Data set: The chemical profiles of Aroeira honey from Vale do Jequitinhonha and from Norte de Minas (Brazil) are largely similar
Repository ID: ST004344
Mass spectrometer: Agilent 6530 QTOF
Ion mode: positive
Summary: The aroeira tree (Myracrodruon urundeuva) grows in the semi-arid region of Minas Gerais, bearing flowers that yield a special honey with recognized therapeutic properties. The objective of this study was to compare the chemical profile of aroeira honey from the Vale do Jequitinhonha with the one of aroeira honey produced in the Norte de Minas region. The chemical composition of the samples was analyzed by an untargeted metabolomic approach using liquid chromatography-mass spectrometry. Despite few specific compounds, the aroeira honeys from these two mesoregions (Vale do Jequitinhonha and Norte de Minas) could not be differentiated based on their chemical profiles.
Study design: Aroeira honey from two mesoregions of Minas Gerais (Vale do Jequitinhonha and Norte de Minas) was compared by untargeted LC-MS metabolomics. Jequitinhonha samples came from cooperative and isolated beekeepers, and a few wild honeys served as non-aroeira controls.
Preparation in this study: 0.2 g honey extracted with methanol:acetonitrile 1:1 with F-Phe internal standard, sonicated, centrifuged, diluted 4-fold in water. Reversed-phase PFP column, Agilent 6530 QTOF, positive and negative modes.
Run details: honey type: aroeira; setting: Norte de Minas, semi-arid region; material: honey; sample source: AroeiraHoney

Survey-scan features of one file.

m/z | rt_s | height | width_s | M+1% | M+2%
216.123 | 113 | 1.2e3 | 14 | - | -
135.116 | 114 | 1.1e3 | 3 | - | -
152.980 | 114 | 1.6e3 | 22 | - | -
353.301 | 114 | 1.3e3 | 14 | - | -
234.148 | 114 | 1.2e3 | 15 | - | -
419.315 | 115 | 1.6e3 | 18 | - | -
122.967 | 115 | 1.7e3 | 11 | - | -
112.956 | 115 | 1.5e3 | 19 | - | -
315.158 | 115 | 1.2e3 | 7 | - | -
923.012 | 116 | 5.3e3 | 21 | - | -
232.133 | 116 | 2.3e3 | 16 | 25 | -
241.944 | 116 | 1.8e3 | 21 | - | -
141.958 | 116 | 1.3e3 | 18 | - | -
329.173 | 116 | 1.2e3 | 17 | - | -
273.187 | 117 | 1.2e3 | 5 | - | -
207.032 | 117 | 1.1e3 | 11 | - | -
179.070 | 119 | 1.4e3 | 19 | - | -
129.055 | 119 | 1.2e3 | 13 | - | -
149.058 | 120 | 1.7e3 | 5 | - | -
140.958 | 121 | 2.0e3 | 10 | - | -
240.942 | 122 | 2.3e3 | 62 | - | -
134.893 | 122 | 1.4e3 | 5 | - | -
109.944 | 122 | 1.4e3 | 4 | - | -
122.098 | 123 | 1.3e3 | 6 | - | -
141.003 | 124 | 1.3e3 | 4 | - | -
109.028 | 125 | 5.4e3 | 10 | - | -
242.944 | 125 | 4.8e3 | 64 | - | -
161.980 | 125 | 2.2e3 | 6 | - | -
143.969 | 125 | 1.9e3 | 5 | - | -
231.036 | 125 | 1.8e3 | 5 | - | -
162.905 | 125 | 1.7e3 | 4 | - | -
155.019 | 125 | 1.6e3 | 4 | - | -
166.959 | 125 | 3.7e3 | 6 | - | -
129.021 | 125 | 3.0e3 | 3 | - | -
100.955 | 125 | 2.6e3 | 6 | - | -
128.024 | 125 | 2.5e3 | 3 | - | -
129.003 | 125 | 2.1e3 | 5 | - | -
113.008 | 125 | 2.1e3 | 5 | - | -
174.966 | 125 | 2.0e3 | 3 | - | -
206.883 | 125 | 1.2e3 | 4 | - | -
143.018 | 125 | 1.1e3 | 5 | - | -
173.934 | 126 | 4.9e3 | 3 | - | -
143.055 | 126 | 4.0e3 | 3 | - | -
146.960 | 126 | 3.8e3 | 5 | - | -
214.915 | 126 | 3.1e3 | 3 | - | -
175.932 | 126 | 2.4e3 | 2 | - | -
213.961 | 126 | 2.1e3 | 3 | - | -
204.885 | 126 | 2.0e3 | 5 | - | -
116.996 | 126 | 1.8e3 | 4 | - | -
176.930 | 126 | 1.8e3 | 3 | - | -
140.914 | 126 | 1.7e3 | 3 | - | -
154.968 | 126 | 1.7e3 | 3 | - | -
168.895 | 126 | 1.6e3 | 4 | - | -
215.958 | 126 | 1.6e3 | 3 | - | -
166.895 | 126 | 1.5e3 | 4 | - | -
102.974 | 126 | 1.5e3 | 6 | - | -
347.134 | 126 | 1.3e3 | 4 | - | -
115.024 | 126 | 1.3e3 | 3 | - | -
232.944 | 126 | 1.2e3 | 3 | - | -
154.906 | 126 | 1.1e3 | 5 | - | -
101.978 | 126 | 4.3e3 | 5 | - | -
249.047 | 126 | 3.0e3 | 4 | - | -
234.935 | 126 | 2.6e3 | 3 | - | -
181.904 | 126 | 2.5e3 | 4 | - | -
172.875 | 126 | 2.2e3 | 5 | - | -
180.902 | 126 | 1.9e3 | 3 | - | -
393.296 | 126 | 1.9e3 | 11 | 31 | -
239.016 | 126 | 1.4e3 | 6 | - | -
176.963 | 126 | 1.3e3 | 3 | - | -
194.930 | 126 | 1.1e3 | 5 | - | -
143.002 | 126 | 1.1e3 | 6 | - | -
414.270 | 127 | 1.7e3 | 39 | - | -
244.942 | 127 | 1.6e3 | 33 | - | -
113.967 | 127 | 1.5e3 | 3 | - | -
164.902 | 127 | 1.4e3 | 5 | - | -
104.940 | 127 | 1.3e3 | 7 | - | -
329.174 | 127 | 1.3e3 | 9 | - | -
121.955 | 127 | 1.3e3 | 6 | - | -
198.933 | 128 | 1.2e3 | 5 | - | -
149.062 | 128 | 1.5e3 | 3 | - | -
152.980 | 128 | 1.1e3 | 6 | - | -
110.975 | 129 | 1.4e3 | 7 | - | -
110.069 | 129 | 1.4e3 | 5 | - | -
113.963 | 129 | 2.2e3 | 5 | - | -
250.087 | 129 | 1.7e3 | 32 | - | -
232.133 | 130 | 2.0e3 | 13 | - | -
127.038 | 130 | 1.7e3 | 6 | - | -
238.118 | 130 | 1.3e3 | 5 | - | -
165.904 | 130 | 1.1e3 | 6 | - | -
274.140 | 130 | 2.0e3 | 5 | - | -
134.893 | 130 | 1.4e3 | 7 | - | -
203.052 | 131 | 2.3e3 | 6 | - | -
122.967 | 131 | 1.6e3 | 4 | - | -
273.184 | 131 | 1.2e3 | 12 | - | -
106.973 | 131 | 1.2e3 | 7 | - | -
138.965 | 131 | 2.7e3 | 7 | - | -
381.144 | 131 | 2.3e3 | 6 | - | -
140.957 | 131 | 1.9e3 | 5 | - | -
118.086 | 131 | 1.6e3 | 6 | - | -
130.007 | 133 | 1.8e3 | 3 | - | -
579.370 | 133 | 1.1e3 | 4 | - | -
485.305 | 133 | 1.1e3 | 6 | - | -
565.347 | 133 | 1.4e3 | 7 | - | -
400.169 | 133 | 1.3e3 | 3 | - | -
116.890 | 134 | 1.4e3 | 4 | - | -
190.913 | 134 | 1.9e3 | 3 | - | -
320.869 | 134 | 1.6e3 | 3 | - | -
516.729 | 134 | 1.5e3 | 2 | - | -
518.725 | 134 | 1.2e3 | 2 | - | -
124.922 | 135 | 4.4e3 | 3 | - | -
264.845 | 135 | 3.8e3 | 3 | - | -
282.816 | 135 | 3.8e3 | 3 | - | -
336.844 | 135 | 3.4e3 | 2 | - | -
212.849 | 135 | 2.7e3 | 4 | - | -
208.884 | 135 | 2.5e3 | 2 | - | -
266.843 | 135 | 2.1e3 | 3 | - | -
442.797 | 135 | 2.1e3 | 3 | - | -
458.768 | 135 | 2.0e3 | 2 | - | -
526.758 | 135 | 1.7e3 | 2 | - | -
532.704 | 135 | 1.2e3 | 3 | - | -
270.790 | 135 | 1.2e3 | 3 | - | -
272.788 | 135 | 1.3e3 | 3 | - | -
409.272 | 136 | 2.7e3 | 7 | 32 | -
231.989 | 136 | 1.5e3 | 3 | - | -
345.145 | 136 | 1.4e3 | 6 | - | -
457.272 | 137 | 2.7e3 | 6 | 34 | -
122.096 | 137 | 1.7e3 | 12 | - | -
202.069 | 137 | 2.3e3 | 2 | - | -
356.086 | 137 | 2.1e3 | 4 | - | -
141.958 | 137 | 1.1e3 | 8 | - | -
288.109 | 138 | 4.2e3 | 4 | - | -
480.183 | 138 | 3.4e3 | 9 | - | -
246.094 | 138 | 1.9e3 | 3 | - | -
126.056 | 138 | 1.3e3 | 5 | - | -
152.902 | 138 | 1.2e3 | 2 | - | -
175.117 | 138 | 1.1e3 | 4 | - | -
176.093 | 138 | 5.0e3 | 4 | - | -
156.077 | 138 | 3.9e3 | 6 | - | -
116.977 | 138 | 3.8e3 | 6 | - | -
256.129 | 138 | 2.9e3 | 4 | 22 | -
204.087 | 138 | 1.4e3 | 3 | - | -
140.956 | 138 | 1.3e3 | 5 | - | -
393.294 | 138 | 1.2e3 | 3 | - | -
319.137 | 139 | 4.8e3 | 4 | 25 | -
190.098 | 139 | 2.6e3 | 4 | - | -
256.131 | 139 | 2.4e3 | 8 | 27 | -
236.111 | 139 | 2.1e3 | 6 | - | -
340.112 | 139 | 1.7e3 | 3 | - | -
133.928 | 139 | 1.3e3 | 5 | - | -
189.160 | 139 | 1.2e3 | 3 | - | -
312.130 | 139 | 4.2e3 | 3 | - | -
413.266 | 139 | 3.3e3 | 8 | 24 | -
131.930 | 139 | 2.7e3 | 5 | - | -
118.919 | 139 | 2.7e3 | 6 | - | -
294.119 | 139 | 2.0e3 | 4 | - | -
120.954 | 139 | 1.9e3 | 5 | - | -
113.964 | 139 | 1.6e3 | 8 | - | -
272.120 | 139 | 1.6e3 | 3 | - | -
386.165 | 139 | 1.4e3 | 6 | - | -
100.956 | 139 | 1.4e3 | 7 | - | -
121.051 | 140 | 4.9e3 | 6 | - | -
136.931 | 140 | 3.3e3 | 6 | - | -
100.933 | 140 | 1.9e3 | 8 | - | -
391.285 | 140 | 1.6e3 | 7 | 36 | -
146.081 | 140 | 3.8e3 | 6 | - | -
152.070 | 140 | 2.1e3 | 7 | - | -
244.942 | 140 | 1.2e3 | 10 | - | -
128.951 | 141 | 2.3e3 | 7 | - | -
138.964 | 141 | 2.1e3 | 6 | - | -
229.117 | 141 | 2.1e3 | 4 | - | -
125.034 | 141 | 1.4e3 | 6 | - | -
390.186 | 141 | 1.3e3 | 3 | - | -
265.140 | 142 | 4.4e3 | 4 | - | -
445.088 | 142 | 4.2e3 | 2 | - | -
249.046 | 142 | 3.8e3 | 3 | - | -
169.008 | 142 | 3.5e3 | 4 | - | -
251.037 | 142 | 3.4e3 | 3 | - | -
280.995 | 142 | 3.3e3 | 3 | - | -
301.017 | 142 | 2.5e3 | 3 | - | -
118.087 | 142 | 2.5e3 | 6 | - | -
404.094 | 142 | 2.3e3 | 4 | - | -
414.047 | 142 | 1.9e3 | 2 | - | -
225.036 | 142 | 1.8e3 | 2 | - | -
239.018 | 142 | 1.6e3 | 3 | - | -
247.130 | 142 | 3.8e3 | 4 | - | -
415.055 | 142 | 3.1e3 | 2 | - | -
399.083 | 142 | 1.6e3 | 4 | - | -
388.121 | 142 | 1.5e3 | 5 | - | -
244.119 | 143 | 4.4e3 | 4 | - | -
348.128 | 143 | 4.2e3 | 5 | 37 | -
279.040 | 143 | 4.0e3 | 3 | - | -
428.178 | 143 | 2.9e3 | 4 | 31 | -
497.058 | 143 | 2.5e3 | 4 | - | -
453.027 | 143 | 2.4e3 | 4 | - | -
368.155 | 143 | 1.9e3 | 7 | - | -
190.104 | 143 | 1.7e3 | 4 | - | -
316.996 | 143 | 1.6e3 | 3 | - | -
314.134 | 143 | 1.6e3 | 6 | - | -
268.969 | 143 | 1.5e3 | 2 | - | -
339.061 | 143 | 1.4e3 | 2 | - | -
471.183 | 143 | 1.4e3 | 5 | - | -
180.976 | 143 | 1.2e3 | 4 | - | -
112.991 | 143 | 1.2e3 | 3 | - | -
124.086 | 143 | 1.2e3 | 6 | - | -
181.070 | 143 | 1.1e3 | 3 | - | -
234.990 | 143 | 5.3e3 | 5 | - | -
218.103 | 143 | 3.7e3 | 5 | - | -
414.161 | 143 | 3.4e3 | 5 | - | -
174.077 | 143 | 3.3e3 | 4 | - | -
114.055 | 143 | 3.1e3 | 4 | - | -
252.141 | 143 | 2.7e3 | 2 | - | -
488.197 | 143 | 2.4e3 | 3 | - | -
458.187 | 143 | 2.3e3 | 4 | - | -
220.082 | 143 | 2.3e3 | 5 | - | -
110.012 | 143 | 2.3e3 | 5 | - | -
440.175 | 143 | 2.2e3 | 3 | - | -
412.182 | 143 | 2.2e3 | 4 | - | -
111.055 | 143 | 2.2e3 | 5 | - | -
170.083 | 143 | 2.1e3 | 7 | - | -
330.118 | 143 | 2.0e3 | 2 | - | -
202.108 | 143 | 1.8e3 | 4 | - | -
398.168 | 143 | 1.6e3 | 3 | - | -
274.095 | 143 | 1.6e3 | 4 | - | -
254.995 | 143 | 1.6e3 | 6 | - | -
380.155 | 143 | 1.6e3 | 4 | - | -
172.973 | 143 | 1.6e3 | 4 | - | -
508.166 | 143 | 1.4e3 | 3 | - | -
230.104 | 143 | 1.4e3 | 8 | - | -
337.173 | 143 | 1.3e3 | 6 | - | -
236.992 | 143 | 1.2e3 | 3 | - | -
189.016 | 143 | 1.2e3 | 5 | - | -
170.034 | 144 | 5.2e3 | 6 | - | -
157.009 | 144 | 4.6e3 | 4 | - | -
247.040 | 144 | 4.5e3 | 3 | - | -
216.980 | 144 | 4.3e3 | 4 | - | -
325.072 | 144 | 4.1e3 | 3 | - | -
155.026 | 144 | 4.1e3 | 10 | - | -
187.018 | 144 | 3.6e3 | 3 | - | -
307.062 | 144 | 3.5e3 | 3 | - | -
126.948 | 144 | 3.3e3 | 3 | - | -
220.117 | 144 | 3.2e3 | 5 | - | -
241.081 | 144 | 3.1e3 | 3 | - | -
176.970 | 144 | 2.5e3 | 2 | - | -
102.055 | 144 | 2.5e3 | 4 | - | -
198.969 | 144 | 2.3e3 | 8 | - | -
140.024 | 144 | 2.0e3 | 6 | - | -
183.051 | 144 | 2.0e3 | 5 | - | -
140.988 | 144 | 1.9e3 | 4 | - | -
126.971 | 144 | 1.9e3 | 7 | - | -
396.152 | 144 | 1.7e3 | 5 | - | -
171.023 | 144 | 1.7e3 | 3 | - | -
470.186 | 144 | 1.6e3 | 8 | - | -
172.059 | 144 | 1.5e3 | 4 | - | -
272.118 | 144 | 1.5e3 | 4 | - | -
350.143 | 144 | 1.5e3 | 5 | - | -
428.212 | 144 | 1.5e3 | 2 | - | -
202.071 | 144 | 1.4e3 | 4 | - | -
410.164 | 144 | 1.2e3 | 4 | - | -
426.161 | 144 | 1.2e3 | 5 | - | -
394.168 | 144 | 1.2e3 | 5 | - | -
232.082 | 144 | 5.4e3 | 4 | - | -
187.078 | 144 | 4.8e3 | 3 | - | -
449.004 | 144 | 2.5e3 | 3 | - | -
486.183 | 144 | 2.4e3 | 13 | - | -
268.105 | 144 | 2.3e3 | 3 | - | -
173.028 | 144 | 2.0e3 | 7 | - | -
126.022 | 144 | 1.8e3 | 3 | - | -
259.043 | 144 | 1.6e3 | 8 | - | -
349.071 | 144 | 1.6e3 | 4 | - | -
597.109 | 144 | 1.5e3 | 3 | - | -
363.177 | 144 | 1.4e3 | 3 | - | -
405.055 | 144 | 1.3e3 | 4 | - | -
355.110 | 145 | 5.4e3 | 2 | - | -
541.145 | 145 | 5.3e3 | 2 | 40 | -
161.028 | 145 | 4.7e3 | 5 | - | -
704.211 | 145 | 4.5e3 | 2 | - | -
547.147 | 145 | 4.0e3 | 3 | - | -
259.092 | 145 | 3.7e3 | 4 | - | -
273.081 | 145 | 3.7e3 | 3 | - | -
542.153 | 145 | 3.6e3 | 2 | - | -
261.030 | 145 | 3.5e3 | 7 | - | -
308.171 | 145 | 3.0e3 | 4 | - | -
381.142 | 145 | 2.9e3 | 5 | - | -
245.053 | 145 | 2.6e3 | 3 | - | -
738.151 | 145 | 2.4e3 | 2 | - | -
305.076 | 145 | 2.3e3 | 3 | - | -
622.168 | 145 | 2.3e3 | 2 | - | -
516.163 | 145 | 2.2e3 | 2 | - | -
379.090 | 145 | 1.9e3 | 2 | - | -
435.019 | 145 | 1.7e3 | 3 | - | -
140.985 | 145 | 1.6e3 | 7 | - | -
396.039 | 145 | 1.5e3 | 3 | - | -
443.190 | 145 | 1.2e3 | 5 | - | -
526.163 | 145 | 1.1e3 | 4 | - | -
695.208 | 145 | 4.3e3 | 2 | - | -
270.064 | 145 | 3.0e3 | 4 | - | -
124.992 | 145 | 2.8e3 | 8 | - | -
277.104 | 145 | 2.5e3 | 4 | - | -
776.737 | 145 | 1.9e3 | 3 | - | -
729.155 | 145 | 1.7e3 | 3 | - | -
938.286 | 145 | 1.4e3 | 5 | 54 | -
290.162 | 145 | 1.4e3 | 4 | - | -
611.053 | 145 | 1.1e3 | 2 | - | -
132.066 | 146 | 2.4e3 | 5 | - | -
261.028 | 146 | 2.2e3 | 7 | - | -
192.045 | 146 | 2.7e3 | 5 | - | -
649.220 | 146 | 2.6e3 | 7 | 38 | -
152.024 | 146 | 2.5e3 | 6 | - | -
811.269 | 146 | 1.5e3 | 7 | - | -
101.008 | 146 | 1.5e3 | 8 | - | -
145.015 | 146 | 1.2e3 | 3 | - | -
201.051 | 147 | 2.8e3 | 4 | - | -
487.167 | 147 | 2.1e3 | 7 | - | -
221.034 | 147 | 1.7e3 | 2 | - | -
158.081 | 147 | 5.3e3 | 3 | - | -
266.124 | 147 | 4.2e3 | 9 | - | -
507.111 | 147 | 1.6e3 | 5 | - | -
345.057 | 147 | 1.6e3 | 4 | - | -
384.082 | 147 | 1.1e3 | 9 | - | -
311.075 | 148 | 4.3e3 | 5 | - | -
263.061 | 148 | 3.6e3 | 5 | - | -
434.619 | 148 | 3.0e3 | 3 | - | -
146.023 | 148 | 2.8e3 | 8 | - | -
102.091 | 148 | 2.0e3 | 4 | - | -
326.117 | 148 | 1.8e3 | 8 | - | -
345.102 | 148 | 1.8e3 | 11 | - | -
280.052 | 148 | 1.7e3 | 5 | - | -
131.019 | 148 | 1.7e3 | 7 | - | -
379.032 | 148 | 1.5e3 | 6 | - | -
596.671 | 148 | 1.5e3 | 3 | - | -
140.071 | 148 | 1.4e3 | 5 | - | -
577.108 | 148 | 1.4e3 | 5 | - | -
157.014 | 148 | 1.1e3 | 3 | - | -
120.065 | 148 | 1.1e3 | 6 | - | -
605.175 | 148 | 4.8e3 | 7 | - | -
515.145 | 148 | 4.2e3 | 4 | 57 | -
146.053 | 148 | 3.5e3 | 10 | - | -
307.012 | 148 | 3.3e3 | 6 | - | -
183.063 | 148 | 3.2e3 | 6 | - | -
137.023 | 148 | 2.8e3 | 7 | - | -
344.087 | 148 | 2.8e3 | 4 | - | -
255.097 | 148 | 2.7e3 | 3 | - | -
365.061 | 148 | 2.6e3 | 5 | - | -
175.040 | 148 | 2.1e3 | 8 | - | -
677.197 | 148 | 2.0e3 | 2 | - | -
653.189 | 148 | 1.9e3 | 8 | - | -
217.052 | 148 | 1.9e3 | 5 | - | -
152.986 | 148 | 1.8e3 | 6 | - | -
111.007 | 148 | 1.5e3 | 5 | - | -
238.073 | 148 | 1.2e3 | 4 | - | -
442.105 | 148 | 1.2e3 | 5 | - | -
137.060 | 149 | 5.1e3 | 7 | - | -
489.101 | 149 | 4.1e3 | 4 | 21 | -
526.126 | 149 | 3.6e3 | 5 | - | -
364.086 | 149 | 3.1e3 | 6 | - | -
101.024 | 149 | 3.0e3 | 6 | - | -
182.997 | 149 | 2.9e3 | 8 | - | -
117.055 | 149 | 2.4e3 | 11 | - | -
425.112 | 149 | 2.0e3 | 3 | - | -
147.078 | 149 | 1.9e3 | 2 | - | -
455.116 | 149 | 1.8e3 | 4 | - | -
721.220 | 149 | 1.7e3 | 4 | - | -
283.067 | 149 | 1.5e3 | 3 | - | -
191.070 | 149 | 1.4e3 | 5 | - | -
775.247 | 149 | 1.4e3 | 5 | - | -
179.032 | 149 | 1.3e3 | 5 | - | -
387.127 | 149 | 1.3e3 | 3 | - | -
205.052 | 149 | 5.2e3 | 5 | - | -
125.023 | 149 | 5.0e3 | 7 | - | -
147.045 | 149 | 4.5e3 | 7 | - | -
161.060 | 149 | 4.3e3 | 5 | - | -
541.151 | 149 | 4.2e3 | 5 | - | -
195.066 | 149 | 4.2e3 | 5 | - | -
119.049 | 149 | 3.9e3 | 5 | - | -
613.196 | 149 | 2.7e3 | 5 | - | -
256.083 | 149 | 2.5e3 | 5 | - | -
125.062 | 149 | 2.4e3 | 6 | - | -
274.106 | 149 | 2.3e3 | 6 | - | -
405.140 | 149 | 2.2e3 | 4 | - | -
141.055 | 149 | 2.2e3 | 6 | - | -
565.177 | 149 | 2.2e3 | 5 | - | -
333.090 | 149 | 2.0e3 | 4 | - | -
217.049 | 149 | 2.0e3 | 4 | - | -
131.049 | 149 | 1.8e3 | 7 | - | -
1063.336 | 149 | 1.7e3 | 5 | 58 | -
157.049 | 149 | 1.6e3 | 9 | - | -
630.224 | 149 | 1.6e3 | 5 | - | -
226.079 | 149 | 1.5e3 | 6 | - | -
261.100 | 149 | 1.5e3 | 5 | - | -
136.049 | 149 | 1.4e3 | 5 | - | -
126.030 | 149 | 1.4e3 | 4 | - | -
275.062 | 149 | 1.3e3 | 4 | - | -
920.282 | 149 | 1.2e3 | 4 | - | -
403.124 | 150 | 5.5e3 | 4 | - | -
247.082 | 150 | 5.4e3 | 7 | - | -
379.103 | 150 | 5.2e3 | 4 | - | -
107.050 | 150 | 4.9e3 | 6 | - | -
567.192 | 150 | 4.8e3 | 4 | 33 | -
153.055 | 150 | 3.9e3 | 7 | - | -
121.064 | 150 | 3.8e3 | 4 | - | -
